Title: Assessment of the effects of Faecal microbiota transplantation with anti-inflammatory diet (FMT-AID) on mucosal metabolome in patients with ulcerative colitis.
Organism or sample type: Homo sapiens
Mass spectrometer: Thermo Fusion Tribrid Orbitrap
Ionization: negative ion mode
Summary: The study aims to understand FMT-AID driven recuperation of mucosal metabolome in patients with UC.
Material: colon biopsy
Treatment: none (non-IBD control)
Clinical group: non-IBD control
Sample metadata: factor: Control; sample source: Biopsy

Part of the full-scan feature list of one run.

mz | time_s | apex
225.1133 | 539 | 3.1e4
203.0019 | 539 | 3.0e4
539.2499 | 539 | 1.8e4
227.0910 | 539 | 1.5e4
255.1604 | 539 | 1.1e4
283.1042 | 539 | 1.1e4
159.9468 | 539 | 1.0e4
141.0919 | 539 | 1.0e4
311.1503 | 539 | 8.5e3
110.0246 | 539 | 8.5e3
101.9413 | 539 | 7.5e3
481.3132 | 539 | 7.5e3
257.9191 | 539 | 7.4e3
437.2676 | 539 | 6.8e3
169.0506 | 539 | 6.4e3
71.0136 | 539 | 6.4e3
183.1026 | 541 | 9.2e4
99.9256 | 541 | 6.7e4
154.9904 | 541 | 5.3e4
166.0509 | 541 | 3.9e4
500.2786 | 541 | 3.8e4
287.1502 | 541 | 3.2e4
552.3675 | 541 | 2.7e4
450.2071 | 541 | 1.7e4
379.1564 | 541 | 1.4e4
156.9875 | 541 | 1.4e4
316.2131 | 541 | 1.4e4
231.1603 | 541 | 1.2e4
209.1184 | 541 | 1.1e4
530.2868 | 541 | 1.0e4
309.1750 | 541 | 1.0e4
367.1587 | 541 | 9.1e3
102.9377 | 541 | 7.6e3
139.0399 | 541 | 6.8e3
197.1183 | 541 | 6.6e3
231.9318 | 542 | 9.1e4
253.1083 | 542 | 7.4e4
483.2351 | 542 | 4.7e4
353.1608 | 542 | 4.2e4
395.1826 | 542 | 3.7e4
272.1869 | 542 | 3.5e4
209.0820 | 542 | 3.1e4
436.2836 | 542 | 3.0e4
145.9235 | 542 | 2.3e4
478.2941 | 542 | 2.0e4
207.0122 | 542 | 1.8e4
343.1764 | 542 | 1.7e4
299.0312 | 542 | 1.5e4
195.0663 | 542 | 1.4e4
130.9289 | 542 | 1.1e4
399.2026 | 542 | 1.0e4
134.9217 | 542 | 8.9e3
171.9469 | 542 | 8.8e3
525.3032 | 542 | 8.8e3
130.9470 | 542 | 8.1e3
133.0505 | 542 | 7.4e3
450.2992 | 544 | 1.0e5
367.2128 | 544 | 7.4e4
464.3148 | 544 | 5.0e4
91.0133 | 544 | 4.1e4
381.2284 | 544 | 3.7e4
418.2351 | 544 | 2.6e4
471.2425 | 544 | 2.5e4
480.3099 | 544 | 2.4e4
283.1553 | 544 | 2.2e4
179.0713 | 544 | 1.8e4
221.1184 | 544 | 1.6e4
372.2295 | 544 | 1.4e4
341.1794 | 544 | 1.3e4
178.9573 | 544 | 1.2e4
379.1878 | 544 | 1.2e4
341.1607 | 544 | 9.6e3
435.2004 | 544 | 7.8e3
313.1757 | 544 | 7.7e3
167.0713 | 544 | 5.9e3
169.0869 | 546 | 6.4e4
197.0203 | 546 | 2.4e4
213.0153 | 546 | 2.3e4
281.1760 | 546 | 2.0e4
417.2132 | 546 | 1.7e4
273.1710 | 546 | 1.3e4
232.9319 | 546 | 1.3e4
174.0020 | 546 | 1.1e4
269.1760 | 546 | 9.4e3
215.0514 | 546 | 8.7e3
210.0772 | 546 | 7.8e3
163.0248 | 546 | 6.9e3
73.0293 | 546 | 6.1e3
115.0035 | 546 | 5.8e3
129.9362 | 548 | 3.1e4
203.1289 | 548 | 2.4e4
235.0977 | 548 | 2.2e4
313.2023 | 548 | 2.0e4
267.0877 | 548 | 1.8e4
255.0727 | 548 | 1.7e4
309.1344 | 548 | 1.2e4
91.0989 | 548 | 5.9e3
90.7729 | 548 | 5.8e3
362.1724 | 550 | 7.5e4
173.1183 | 550 | 4.8e4
204.9566 | 550 | 3.6e4
289.0696 | 550 | 3.1e4
241.1447 | 550 | 3.0e4
244.9716 | 550 | 2.8e4
218.9723 | 550 | 1.9e4
625.2618 | 550 | 1.2e4
211.0361 | 550 | 1.1e4
128.9748 | 550 | 9.6e3
415.2324 | 550 | 8.4e3
291.1603 | 551 | 4.0e4
225.1497 | 551 | 3.8e4
417.1898 | 551 | 3.6e4
383.2078 | 551 | 3.4e4
237.1135 | 551 | 2.1e4
159.9792 | 551 | 1.1e4
126.9791 | 551 | 1.1e4
257.1760 | 551 | 9.5e3
315.2178 | 551 | 8.9e3
188.9331 | 551 | 8.0e3
89.0149 | 551 | 5.7e3
226.0651 | 551 | 5.6e3
246.9365 | 551 | 5.5e3
189.9315 | 553 | 2.6e4
294.1712 | 553 | 2.6e4
415.2705 | 553 | 1.6e4
166.9941 | 553 | 9.3e3
130.9835 | 553 | 8.2e3
118.9924 | 553 | 7.3e3
118.0508 | 553 | 6.8e3
91.0072 | 553 | 6.3e3
313.1196 | 555 | 9.9e4
251.1290 | 555 | 6.9e4
146.9385 | 555 | 6.0e4
249.1134 | 555 | 5.2e4
310.1638 | 555 | 4.7e4
513.2457 | 555 | 2.5e4
411.2390 | 555 | 2.3e4
289.1059 | 555 | 1.1e4
288.9367 | 555 | 1.1e4
153.0556 | 555 | 8.0e3
331.1917 | 555 | 7.3e3
154.9961 | 555 | 5.9e3
139.0035 | 555 | 5.5e3
142.9961 | 555 | 5.2e3
137.0355 | 555 | 4.8e3
157.0117 | 557 | 8.1e4
158.9785 | 557 | 6.9e4
437.2160 | 557 | 5.0e4
319.1192 | 557 | 4.6e4
91.0133 | 557 | 3.1e4
431.2288 | 557 | 1.8e4
196.9842 | 557 | 1.8e4
90.9946 | 557 | 1.4e4
279.1240 | 557 | 6.4e3
451.2316 | 558 | 5.6e4
226.9661 | 558 | 5.1e4
272.1870 | 558 | 2.2e4
102.9486 | 558 | 1.3e4
271.1553 | 558 | 1.2e4
145.9416 | 558 | 1.0e4
175.0782 | 558 | 9.8e3
112.9878 | 558 | 8.6e3
359.1714 | 558 | 6.9e3
112.0402 | 558 | 6.0e3
152.0828 | 558 | 4.9e3
321.1321 | 560 | 5.1e4
177.0920 | 560 | 4.0e4
90.9939 | 560 | 3.5e4
451.2452 | 560 | 1.7e4
179.1077 | 560 | 1.2e4
279.2332 | 560 | 7.3e3
208.0545 | 560 | 7.3e3
345.2285 | 560 | 6.9e3
198.0408 | 560 | 6.0e3
315.1967 | 562 | 8.0e4
429.2495 | 562 | 2.1e4
91.0061 | 562 | 2.0e4
409.2233 | 562 | 1.3e4
182.0751 | 562 | 1.3e4
125.0355 | 562 | 1.1e4
297.0474 | 562 | 1.1e4
164.0716 | 562 | 1.0e4
248.0777 | 562 | 8.8e3
271.2281 | 562 | 8.4e3
114.0559 | 562 | 7.8e3
269.1396 | 564 | 1.1e5
387.1946 | 564 | 7.9e4
130.0872 | 564 | 4.8e4
646.1890 | 564 | 4.4e4
473.2393 | 564 | 3.8e4
397.2209 | 564 | 3.5e4
209.0820 | 564 | 3.2e4
441.2495 | 564 | 3.0e4
431.1715 | 564 | 2.6e4
327.2179 | 564 | 2.5e4
405.2050 | 564 | 2.2e4
457.2442 | 564 | 1.8e4
180.0666 | 564 | 9.6e3
240.0807 | 564 | 8.5e3
202.0722 | 564 | 8.4e3
